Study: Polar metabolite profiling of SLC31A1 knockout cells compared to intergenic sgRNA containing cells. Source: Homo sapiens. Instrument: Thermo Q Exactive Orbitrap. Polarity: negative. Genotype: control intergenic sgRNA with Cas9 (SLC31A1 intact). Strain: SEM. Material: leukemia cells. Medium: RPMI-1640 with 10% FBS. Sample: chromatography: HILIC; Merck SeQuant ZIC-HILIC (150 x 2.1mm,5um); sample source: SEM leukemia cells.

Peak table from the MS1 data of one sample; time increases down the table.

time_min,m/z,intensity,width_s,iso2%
12.06,88.992,5.0e5,15,-
12.06,594.926,4.7e5,12,-
12.06,504.929,4.3e5,13,-
12.06,334.022,3.1e5,10,-
12.06,251.962,3.0e5,13,-
12.08,115.004,1.7e6,12,-
12.08,209.976,3.2e5,16,-
12.08,124.004,2.9e5,27,-
12.08,282.957,2.7e5,8,-
12.08,494.079,2.0e5,13,-
12.08,384.989,1.8e5,5,-
12.08,257.981,1.7e5,26,-
12.10,210.972,1.3e6,17,-
12.10,185.009,2.1e5,20,-
12.12,270.939,5.6e5,17,-
12.12,442.017,2.8e5,12,-
12.12,366.927,2.6e5,20,-
12.12,310.989,2.1e5,10,-
12.12,565.087,2.0e5,13,-
12.12,232.925,1.7e5,22,-
12.14,276.036,1.9e6,14,-
12.14,288.949,1.4e6,36,-
12.14,227.020,4.4e5,31,-
12.14,363.093,3.1e5,12,-
12.14,184.025,2.7e5,66,-
12.14,269.943,2.4e5,14,-
12.14,425.094,2.4e5,14,-
12.14,241.994,1.9e5,16,-
12.16,287.953,4.0e5,16,-
12.16,288.036,3.1e5,39,-
12.16,197.974,2.2e5,13,-
12.16,153.990,2.1e5,21,-
12.18,313.004,1.7e6,52,-
12.18,197.977,6.1e5,17,-
12.18,282.993,4.7e5,43,-
12.18,246.062,3.2e5,14,-
12.20,140.983,8.2e5,14,-
12.20,251.041,6.8e5,14,-
12.20,231.015,6.0e5,26,-
12.20,336.094,3.2e5,9,-
12.20,231.051,2.8e5,15,-
12.20,235.010,2.7e5,14,-
12.20,124.003,2.2e5,6,-
12.20,304.039,1.8e5,20,-
12.22,380.084,9.2e5,10,-
12.22,351.038,8.9e5,13,-
12.22,214.036,7.2e5,10,-
12.22,287.004,5.3e5,12,-
12.22,196.025,2.7e5,21,-
12.22,423.022,1.9e5,28,-
12.22,264.036,1.8e5,14,-
12.24,96.960,1.0e6,9,-
12.24,99.009,7.5e5,15,-
12.24,287.041,4.8e5,57,-
12.24,170.994,3.3e5,12,-
12.24,292.067,2.1e5,12,-
12.24,350.042,2.0e5,13,-
12.24,379.069,1.9e5,13,-
12.24,304.982,1.9e5,10,-
12.24,449.074,1.6e5,26,-
12.25,318.047,2.0e6,14,-
12.25,274.057,8.0e5,13,-
12.25,362.993,2.6e5,184,-
12.25,186.005,2.1e5,29,-
12.25,189.040,1.9e5,13,-
12.25,270.025,1.9e5,24,-
12.25,265.056,1.7e5,45,-
12.27,215.020,1.1e6,14,-
12.27,154.014,8.3e5,21,-
12.27,174.041,7.5e5,13,-
12.27,131.035,7.2e5,12,-
12.27,338.989,4.0e5,16,-
12.27,164.983,2.1e5,13,-
12.27,124.988,1.9e5,23,-
12.27,246.026,1.7e5,12,-
12.29,173.009,2.0e6,12,-
12.29,198.004,7.4e5,16,-
12.29,335.062,3.6e5,49,-
12.29,212.020,3.3e5,23,-
12.29,170.010,2.7e5,33,-
12.29,153.990,2.6e5,9,-
12.29,243.051,2.6e5,24,-
12.29,198.063,2.2e5,20,-
12.31,203.020,2.0e6,14,-
12.31,272.041,1.3e6,13,-
12.31,85.029,5.2e5,42,-
12.31,251.469,2.6e5,15,-
12.33,481.977,1.3e6,13,-
12.33,234.026,4.4e5,14,-
12.33,270.010,3.7e5,10,-
12.33,278.052,3.5e5,17,-
12.33,400.949,2.1e5,14,-
12.33,142.051,1.7e5,20,-
12.33,212.989,1.7e5,10,-
12.35,111.009,1.8e6,15,-
12.35,322.971,4.4e5,13,-
12.35,187.025,3.7e5,26,-
12.37,294.993,4.4e5,15,-
12.37,160.062,3.4e5,10,-
12.37,313.019,3.4e5,36,-
12.37,419.064,2.7e5,38,-
12.37,100.988,1.9e5,13,-
12.39,271.009,2.3e6,14,-
12.39,197.977,7.3e5,21,-
12.39,312.008,6.3e5,45,-
12.39,247.046,3.6e5,34,-
12.39,372.971,2.6e5,21,-
12.39,259.009,2.5e5,16,-
12.39,503.945,1.7e5,16,-
12.41,311.004,1.1e6,15,-
12.41,263.041,7.5e5,16,-
12.41,198.059,4.1e5,29,-
12.41,506.083,1.8e5,15,-
12.41,437.038,1.8e5,16,-
12.41,197.958,1.7e5,41,-
12.43,244.046,2.0e6,12,-
12.43,315.036,8.1e5,42,-
12.43,507.079,6.7e5,17,-
12.43,267.036,4.8e5,28,-
12.43,366.068,4.0e5,14,-
12.43,157.014,4.0e5,13,-
12.43,154.004,3.7e5,7,-
12.43,226.036,2.8e5,10,-
12.43,228.015,1.9e5,13,-
12.43,435.058,1.7e5,16,-
12.45,205.035,2.0e6,15,-
12.45,235.046,1.4e6,12,-
12.45,175.025,9.1e5,22,-
12.45,101.024,6.7e5,16,-
12.45,353.073,3.8e5,27,-
12.45,359.062,2.6e5,31,-
12.45,348.057,2.2e5,17,-
12.45,309.992,1.8e5,13,-
12.45,153.947,1.7e5,13,-
12.47,182.010,1.6e6,16,-
12.47,310.989,6.7e5,10,-
12.47,110.025,2.8e5,29,-
12.47,351.057,2.7e5,83,-
12.47,164.028,1.6e5,37,-
12.49,277.020,7.1e5,21,-
12.49,375.057,6.1e5,40,-
12.49,388.966,3.3e5,10,-
12.49,262.057,3.0e5,12,-
12.49,604.070,1.7e5,9,-
12.49,329.063,1.6e5,14,-
12.51,300.036,4.5e5,49,-
12.51,154.003,3.8e5,33,-
12.51,198.002,3.0e5,30,-
12.51,210.005,2.9e5,12,-
12.51,392.064,2.3e5,12,-
12.51,197.971,2.1e5,33,-
12.53,453.088,6.5e5,17,-
12.53,153.990,4.4e5,15,-
12.53,122.991,4.1e5,36,-
12.53,423.078,2.7e5,55,-
12.53,124.003,2.1e5,13,-
12.53,276.987,1.9e5,140,-
12.53,435.078,1.9e5,68,-
12.53,277.056,1.6e5,21,-
12.55,390.981,5.7e5,49,-
12.55,393.068,5.0e5,26,-
12.55,477.088,1.9e5,30,-
12.56,245.030,1.4e6,16,-
12.56,108.004,6.2e5,26,-
12.56,197.911,4.9e5,27,-
12.56,155.035,3.2e5,16,-
12.58,279.036,1.3e6,38,-
12.58,75.009,7.4e5,6,-
12.58,323.062,4.5e5,16,-
12.58,357.047,4.4e5,48,-
12.60,303.036,1.2e6,22,-
12.60,125.007,3.8e5,44,-
12.60,325.041,3.4e5,30,-
12.60,297.025,2.9e5,35,-
12.60,198.954,2.3e5,49,-
12.60,198.040,1.7e5,40,-
12.62,197.009,1.1e6,16,-
12.62,76.970,8.4e5,51,-
12.62,242.031,6.7e5,16,-
12.62,285.025,5.8e5,17,-
12.62,302.052,3.7e5,21,-
12.62,304.079,2.8e5,10,-
12.62,201.040,2.3e5,75,-
12.62,288.917,1.8e5,64,-
12.64,237.025,1.8e6,12,-
12.64,387.057,2.9e5,43,-
12.64,159.030,2.4e5,23,-
12.64,465.088,1.9e5,33,-
12.66,108.004,6.7e5,6,-
12.66,206.030,1.9e5,20,-
12.66,421.043,1.7e5,19,-
12.68,268.010,1.0e6,19,-
12.68,410.094,5.0e5,16,-
12.68,363.057,4.6e5,138,-
12.68,136.040,2.8e5,22,-
12.68,378.068,2.1e5,19,-
12.68,204.999,1.8e5,20,-
12.68,386.073,1.8e5,21,-
12.70,197.977,1.1e6,35,-
12.70,75.009,7.1e5,15,-
12.70,224.020,5.2e5,19,-
12.70,230.030,1.8e5,13,-
12.72,117.019,1.5e6,6,-
12.72,177.004,8.1e5,10,-
12.72,352.052,7.3e5,33,-
12.72,180.030,5.0e5,17,-
12.72,217.035,4.8e5,55,-
12.72,153.945,2.5e5,28,-
12.72,198.004,2.2e5,44,-
12.72,420.078,1.7e5,31,-
12.74,108.003,7.1e5,5,-
12.74,421.062,6.8e5,35,-
12.74,125.995,5.1e5,38,-
12.74,138.986,3.6e5,49,-
12.74,369.068,2.6e5,20,-
12.74,124.003,1.9e5,5,-
12.74,377.052,1.6e5,34,-
12.76,275.041,1.3e6,28,-
12.76,299.041,5.0e5,32,-
12.76,273.061,4.4e5,20,-
12.76,204.015,3.3e5,9,-
12.76,269.013,1.9e5,24,-
12.78,330.047,1.6e6,13,-
12.78,321.046,8.6e5,43,-
12.78,198.986,8.0e5,51,-
12.78,291.036,7.8e5,78,-
12.78,200.986,6.4e5,48,-
12.78,161.009,6.4e5,14,-
12.78,154.003,5.2e5,27,-
12.78,167.989,1.9e5,51,-
12.78,167.035,1.6e5,41,-
12.80,347.062,3.1e5,63,-
12.80,447.078,1.6e5,61,-
12.82,271.046,2.1e5,49,-
12.84,197.978,1.1e6,29,-
12.84,198.061,5.4e5,34,-
12.84,154.996,5.3e5,33,-
12.84,135.986,5.1e5,40,-
12.84,356.008,4.6e5,14,-
12.84,139.994,4.4e5,41,-
12.84,171.030,4.0e5,27,-
12.84,229.035,3.2e5,36,-
12.84,185.046,2.1e5,21,-
12.84,371.062,1.9e5,29,-
12.86,458.902,9.7e5,21,46
12.86,136.994,8.6e5,40,-
12.86,152.989,7.6e5,270,-
12.86,108.004,7.3e5,13,-
12.86,229.959,7.0e5,22,-
12.86,110.991,6.9e5,55,-
12.86,378.049,6.2e5,37,-
12.86,157.014,3.6e5,15,-
12.86,394.062,3.4e5,11,-
12.86,417.067,2.5e5,40,-
12.88,260.041,8.0e5,12,-
12.88,151.994,7.9e5,44,-
12.88,154.004,5.1e5,13,-
12.88,197.999,4.5e5,33,-
12.88,461.057,3.9e5,16,-
12.90,372.057,7.7e5,12,-
12.90,142.999,5.0e5,12,-
12.90,226.018,2.8e5,62,-
12.90,153.947,2.7e5,23,-
12.90,198.065,2.7e5,9,-
12.90,290.052,2.4e5,23,-
12.90,219.968,2.3e5,33,-
12.90,475.073,1.8e5,138,-
12.91,201.004,2.1e6,12,-
12.91,317.052,2.1e6,19,-
12.91,304.031,1.4e6,13,-
12.91,99.009,8.1e5,15,-
12.91,269.030,2.4e5,42,-
12.91,383.026,2.3e5,15,-
12.91,72.993,1.6e5,5,-
12.93,301.020,1.4e6,56,-
12.93,127.004,9.9e5,14,-
12.93,125.024,6.1e5,18,-
12.93,213.004,3.9e5,26,-
12.93,397.964,2.1e5,50,-
12.95,185.009,5.3e5,13,-
12.97,309.046,1.7e6,32,-
12.97,295.031,4.7e5,26,-
12.97,257.030,4.2e5,50,-
12.97,267.015,2.8e5,25,-
12.97,240.015,2.8e5,13,-
12.97,331.067,2.1e5,30,-
12.97,135.045,1.8e5,7,-
12.99,543.951,5.8e5,14,-
12.99,405.068,3.3e5,48,-
12.99,193.035,2.8e5,37,-
12.99,384.003,1.9e5,9,-
13.01,521.983,1.5e6,14,-
13.01,271.473,1.9e5,14,-
13.03,265.020,5.7e5,16,-
13.05,416.084,1.9e5,30,-
13.07,145.014,1.7e6,14,-
13.07,75.009,1.3e6,18,-
13.09,87.009,1.4e6,13,-
13.09,170.994,6.3e5,12,-
13.11,112.988,1.0e6,11,-
13.11,340.031,2.2e5,15,-
13.13,339.057,2.7e5,33,-
13.15,391.052,1.3e6,29,-
13.15,276.073,1.3e6,12,-
13.15,320.063,6.2e5,12,-
13.15,379.052,4.9e5,44,-
13.15,251.041,3.2e5,21,-
13.15,477.069,3.0e5,14,-
13.15,228.015,1.7e5,26,-
13.17,507.080,8.3e5,15,-
13.17,228.999,3.9e5,16,-
13.17,506.083,2.2e5,23,-
13.17,252.999,1.9e5,20,-
13.19,371.026,8.5e5,16,-
13.25,177.041,3.3e5,11,-
13.25,350.036,2.5e5,13,-
13.27,353.036,6.5e5,16,-
13.27,254.031,4.4e5,13,-
13.29,321.967,5.8e5,28,-
13.29,373.005,1.7e5,9,-
13.31,233.030,5.6e5,39,-
13.33,235.010,2.1e6,16,26
13.33,197.009,1.9e6,15,-
13.33,239.020,1.3e6,12,-
13.33,255.015,1.1e6,12,-
13.33,211.025,6.7e5,14,-
13.36,204.051,4.9e5,13,-
13.36,315.000,2.6e5,16,-
13.36,312.036,1.6e5,150,-
13.38,232.046,1.8e6,12,-
13.38,276.036,1.3e6,12,-
13.38,341.015,1.2e6,16,-
13.38,268.994,3.1e5,14,-
13.38,322.042,1.6e5,25,-
13.40,306.047,6.8e5,15,-
13.40,203.020,6.2e5,19,-
13.40,155.000,1.8e5,6,-
13.42,262.057,1.0e6,13,-
13.42,225.999,4.2e5,13,-
13.44,205.035,3.9e5,18,-
13.44,115.040,2.6e5,25,-
13.44,369.047,1.7e5,139,-
13.46,215.020,4.8e5,22,-
13.48,189.041,3.8e5,15,-
13.48,237.025,3.0e5,14,-
13.48,366.068,1.7e5,14,-
13.50,204.999,1.3e6,13,-
13.50,261.025,1.1e6,49,-
13.50,169.014,7.4e5,14,-
13.52,204.015,3.0e5,11,-
13.54,393.068,9.4e5,14,-
13.54,270.026,6.4e5,14,-
13.54,132.030,3.9e5,12,-
13.54,415.052,2.7e5,110,-
13.54,218.031,2.3e5,15,-
13.56,219.015,7.9e5,14,-
13.56,397.063,1.7e5,29,-
13.58,213.004,9.5e5,12,-
13.58,174.041,2.4e5,14,-
13.60,247.010,8.0e5,16,-
13.60,142.999,2.3e5,15,-
13.60,297.037,1.8e5,12,-
13.62,161.009,1.3e6,14,-
13.62,304.031,1.1e6,22,-
13.62,347.026,1.1e6,18,-
13.62,403.052,5.0e5,116,-
13.62,202.000,4.0e5,12,-
13.62,149.009,3.3e5,21,-
13.62,370.042,3.0e5,20,-
13.62,130.015,2.9e5,11,-
13.62,228.999,2.7e5,13,-
13.64,359.026,1.1e6,15,-
13.64,316.031,9.2e5,29,-
13.64,228.051,3.2e5,16,-
13.64,272.041,2.9e5,19,-
13.66,367.052,4.9e5,45,-
13.66,286.021,4.1e5,26,-
13.66,346.041,1.8e5,61,-
13.68,259.010,6.7e5,14,-
13.68,174.989,3.3e5,11,-
13.68,259.046,2.6e5,103,-
13.68,463.073,1.8e5,69,-
13.68,193.035,1.8e5,20,-
13.70,394.062,4.7e5,14,-
13.70,350.036,3.2e5,12,-
13.72,262.020,2.6e5,26,-
13.72,376.051,1.8e5,25,-
13.74,187.025,1.3e6,15,-
13.74,240.015,2.4e5,20,-
13.74,400.052,1.8e5,98,-
13.74,220.010,1.7e5,12,-
13.76,265.020,2.1e6,13,-
13.76,199.025,1.3e6,16,-
13.76,364.052,2.3e5,24,-
13.76,451.073,1.9e5,108,-
13.78,155.035,1.2e6,16,-
13.78,125.024,9.1e5,20,-
13.78,166.015,5.6e5,13,-
13.78,272.013,2.9e5,19,-
13.78,115.999,1.9e5,13,-
